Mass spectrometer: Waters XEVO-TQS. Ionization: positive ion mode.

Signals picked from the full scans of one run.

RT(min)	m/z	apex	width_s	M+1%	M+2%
9.33	172.104	1.9e7	8	-	-
9.33	172.040	1.9e7	8	-	-
9.33	172.232	1.7e7	6	-	-
9.36	182.542	8.9e7	8	-	-
9.36	141.622	8.7e7	8	-	-
9.36	142.135	8.6e7	8	-	-
9.36	147.386	8.5e7	16	-	-
9.36	142.199	8.2e7	8	-	-
9.36	141.558	7.6e7	8	-	-
9.36	182.478	7.3e7	8	-	-
9.36	145.465	7.0e7	14	-	-
9.36	141.494	5.9e7	8	-	-
9.36	138.933	5.9e7	8	-	-
9.36	142.263	5.8e7	8	-	-
9.36	138.997	5.7e7	8	-	-
9.36	139.061	5.5e7	8	-	-
9.36	138.804	5.3e7	8	-	-
9.36	139.125	5.1e7	8	-	-
9.36	138.869	5.0e7	8	-	-
9.36	139.189	5.0e7	8	-	-
9.36	141.430	4.6e7	8	-	-
9.36	183.375	4.6e7	8	-	-
9.36	138.740	4.6e7	8	-	-
9.36	139.253	4.5e7	8	-	-
9.36	138.676	4.4e7	8	-	-
9.36	142.327	4.3e7	8	-	-
9.36	147.450	4.2e7	10	-	-
9.36	138.612	4.0e7	8	-	-
9.36	138.036	3.9e7	8	-	-
9.36	145.913	3.8e7	10	-	-
9.36	137.972	3.7e7	8	-	-
9.36	137.844	3.7e7	8	-	-
9.36	182.414	3.7e7	8	-	-
9.36	137.908	3.6e7	8	-	-
9.36	145.785	3.6e7	8	-	-
9.36	146.041	3.5e7	8	-	-
9.36	145.977	3.5e7	10	-	-
9.36	139.317	3.5e7	8	-	-
9.36	137.780	3.5e7	8	-	-
9.36	145.849	3.4e7	10	-	-
9.36	138.100	3.3e7	8	-	-
9.36	98.011	3.3e7	8	-	-
9.36	146.105	3.3e7	8	-	-
9.36	145.721	3.3e7	10	-	-
9.36	138.548	3.2e7	8	-	-
9.36	97.883	3.2e7	8	-	-
9.36	145.529	3.1e7	8	-	-
9.36	138.228	3.1e7	8	-	-
9.36	97.819	3.1e7	8	-	-
9.36	146.361	3.1e7	8	-	-
9.36	98.075	3.0e7	8	-	-
9.36	145.657	3.0e7	10	-	-
9.36	97.947	3.0e7	8	-	-
9.36	183.439	3.0e7	8	-	-
9.36	98.139	2.9e7	8	-	-
9.36	137.716	2.9e7	8	-	-
9.36	137.652	2.9e7	8	-	-
9.36	145.593	2.9e7	10	-	-
9.36	97.691	2.9e7	8	-	-
9.36	138.484	2.7e7	8	-	-
9.36	137.588	2.6e7	8	-	-
9.36	146.297	2.5e7	8	-	-
9.36	97.627	2.4e7	8	-	-
9.36	139.381	2.3e7	8	-	-
9.36	167.301	2.2e7	8	-	-
9.36	97.563	2.1e7	8	-	-
9.36	97.499	2.0e7	8	-	-
9.36	142.391	1.9e7	8	-	-
9.36	139.445	1.9e7	8	-	-
9.36	147.962	1.8e7	8	-	-
9.36	98.267	1.8e7	8	-	-
9.36	147.898	1.7e7	8	-	-
9.36	329.113	1.7e7	6	-	-
9.36	148.154	1.7e7	8	-	-
9.36	147.770	1.5e7	8	-	-
9.36	147.834	1.5e7	8	-	-
9.36	148.218	1.5e7	8	-	-
9.36	147.578	1.4e7	8	-	-
9.36	147.706	1.3e7	8	-	-
9.36	184.975	1.3e7	8	-	-
9.36	184.143	1.1e7	8	-	-
9.36	104.095	1.1e7	8	-	-
9.40	142.070	8.9e7	8	-	-
9.40	183.311	7.4e7	8	-	-
9.40	144.376	5.1e7	16	-	-
9.40	155.134	4.3e7	8	-	-
9.40	154.686	4.1e7	8	-	-
9.40	154.814	4.1e7	8	-	-
9.40	154.942	3.8e7	8	-	-
9.40	155.006	3.8e7	8	-	-
9.40	125.869	3.8e7	8	-	-
9.40	154.750	3.7e7	8	-	-
9.40	154.878	3.7e7	8	-	-
9.40	125.805	3.6e7	8	-	-
9.40	155.198	3.6e7	8	-	-
9.40	126.125	3.5e7	8	-	-
9.40	125.997	3.5e7	8	-	-
9.40	155.070	3.4e7	8	-	-
9.40	154.622	3.3e7	8	-	-
9.40	125.933	3.3e7	8	-	-
